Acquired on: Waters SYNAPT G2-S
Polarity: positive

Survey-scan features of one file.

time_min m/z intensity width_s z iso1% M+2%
1.59 183.974 1.8e2 16 - - -
1.59 293.856 1.1e2 7 - - -
1.59 138.054 9.9e1 7 - - -
1.61 258.887 3.3e2 8 - - -
1.61 266.885 1.9e2 5 - - -
1.61 118.921 1.9e2 14 - - -
1.61 130.966 8.4e1 10 - - -
1.62 209.981 2.0e2 11 - - -
1.62 125.986 1.8e2 13 - - -
1.62 140.967 1.4e2 5 - - -
1.62 271.906 1.3e2 5 - - -
1.62 199.181 1.2e2 15 - - -
1.62 159.115 1.0e2 8 - - -
1.64 137.964 4.3e2 9 - - -
1.64 126.988 3.7e2 4 - - -
1.64 241.886 3.6e2 11 - - -
1.64 176.984 2.3e2 15 - - -
1.64 214.912 2.0e2 8 - - -
1.65 275.879 2.4e2 3 - - -
1.65 173.077 1.6e2 14 - - -
1.65 133.927 1.6e2 10 - - -
1.65 256.889 1.3e2 11 - - -
1.65 251.907 1.2e2 12 - - -
1.65 269.871 8.1e1 9 - - -
1.67 155.974 3.2e2 16 - - -
1.67 218.865 2.3e2 11 - - -
1.67 150.914 1.5e2 8 - - -
1.67 413.269 1.4e2 9 - - -
1.67 154.986 1.0e2 8 - - -
1.68 258.885 4.5e2 19 - - -
1.68 112.967 2.9e2 8 - - -
1.68 307.859 2.1e2 16 - - -
1.68 89.940 1.6e2 16 - - -
1.68 218.931 1.5e2 9 - - -
1.68 93.974 1.5e2 16 - - -
1.68 130.007 1.4e2 23 - - -
1.68 229.859 9.1e1 12 - - -
1.68 244.912 9.1e1 7 - - -
1.72 126.971 3.5e2 10 - - -
1.72 140.994 1.3e2 9 - - -
